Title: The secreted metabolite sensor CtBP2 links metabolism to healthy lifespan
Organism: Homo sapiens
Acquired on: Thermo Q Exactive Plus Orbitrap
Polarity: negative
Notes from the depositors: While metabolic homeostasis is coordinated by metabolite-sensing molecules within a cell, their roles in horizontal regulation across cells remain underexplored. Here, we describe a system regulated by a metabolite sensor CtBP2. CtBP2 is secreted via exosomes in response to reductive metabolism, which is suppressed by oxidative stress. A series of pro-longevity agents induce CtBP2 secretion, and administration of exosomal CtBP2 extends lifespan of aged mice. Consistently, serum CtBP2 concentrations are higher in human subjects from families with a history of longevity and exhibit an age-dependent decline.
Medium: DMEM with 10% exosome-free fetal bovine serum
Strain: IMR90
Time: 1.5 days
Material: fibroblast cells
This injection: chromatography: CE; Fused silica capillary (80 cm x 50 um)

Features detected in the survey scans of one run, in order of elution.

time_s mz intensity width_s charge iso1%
427 858.103 1.2e4 5 - -
427 568.192 7.2e3 3 - -
427 236.060 5.7e3 3 - -
427 243.098 4.9e4 3 1 8
427 600.007 4.7e4 2 - -
427 94.981 3.9e4 4 - -
427 236.093 3.7e4 3 1 14
427 697.984 2.4e4 3 - -
427 359.086 1.1e4 2 - -
428 75.561 1.6e4 3 - -
428 475.989 6.9e3 6 - -
428 216.088 4.8e3 2 - -
428 250.093 1.0e4 3 - -
428 378.012 7.2e3 5 - -
429 272.054 6.6e4 3 1 7
429 202.108 4.1e4 3 1 12
429 176.936 2.9e4 4 - -
429 76.970 2.0e4 12 - -
429 512.822 1.5e4 10 - -
429 185.154 1.1e4 3 1 13
429 229.083 9.4e3 3 - -
429 370.031 9.4e3 3 - -
429 171.006 9.2e3 3 - -
429 216.928 7.4e3 10 - -
429 565.984 5.4e3 2 - -
429 468.008 5.3e3 3 - -
429 265.148 8.6e4 3 1 10
429 241.012 3.9e4 3 - -
429 363.124 2.1e4 3 1 17
429 338.988 6.4e3 3 - -
429 314.905 6.1e3 3 - -
429 886.170 5.2e3 3 1 35
430 315.060 1.2e4 2 - -
430 413.036 4.8e3 4 - -
431 217.083 1.0e5 3 1 8
431 94.981 5.1e4 2 - -
431 391.571 4.4e4 3 1 8
431 108.996 3.5e4 5 - -
431 784.150 2.7e4 4 1 38
431 201.113 1.8e4 3 1 14
431 882.127 6.1e3 4 1 37
431 154.027 6.1e4 3 1 5
431 252.004 2.4e4 3 - -
431 168.043 1.4e4 3 - -
431 392.073 9.8e3 4 2 36
431 349.981 7.5e3 4 - -
431 545.935 7.4e3 3 - -
431 447.958 7.2e3 3 - -
432 176.936 3.1e4 10 - -
432 220.065 1.2e4 3 - -
432 643.911 5.8e3 4 - -
433 610.799 1.9e4 9 - -
433 249.055 1.6e4 3 1 10
433 432.856 8.0e3 9 - -
433 412.882 5.5e3 10 - -
433 347.032 5.0e3 3 - -
433 108.996 3.4e4 5 - -
434 423.030 7.5e3 4 1 16
434 258.038 5.6e4 3 1 7
434 94.981 4.3e4 2 - -
434 488.877 2.1e4 10 - -
434 356.015 9.7e3 3 - -
434 171.006 8.9e3 3 - -
434 229.083 8.7e3 4 1 16
434 96.960 8.5e3 10 - -
434 261.028 6.8e3 3 - -
434 98.974 6.4e3 8 - -
434 453.992 5.5e3 3 - -
435 76.970 1.6e4 3 - -
435 171.139 1.3e4 3 - -
435 586.854 1.0e4 10 - -
435 206.067 8.7e3 2 - -
435 161.057 7.1e3 4 - -
435 200.023 7.0e3 3 - -
435 414.845 5.0e3 9 - -
435 194.988 4.8e3 17 - -
436 203.067 7.9e3 4 - -
437 436.965 2.9e4 4 1 7
437 534.942 2.3e4 4 1 7
437 632.919 8.4e3 4 - -
437 339.200 5.9e3 23 - -
437 338.988 5.2e4 5 1 7
437 581.007 6.2e3 2 - -
438 140.012 2.1e5 2 - -
438 171.139 7.2e4 3 1 9
438 188.093 1.7e4 3 1 10
438 246.073 9.4e3 3 - -
438 483.031 6.4e3 3 - -
438 382.031 1.1e4 3 - -
438 480.008 6.9e3 3 - -
438 577.984 6.2e3 3 - -
438 770.915 5.9e3 4 - -
439 281.031 1.9e4 3 - -
439 379.007 1.4e4 3 - -
439 672.938 1.3e4 3 - -
439 217.989 7.6e3 3 - -
439 618.003 7.0e3 3 - -
439 715.980 6.4e3 3 - -
439 237.989 1.2e5 4 1 3
439 335.965 3.8e4 4 - -
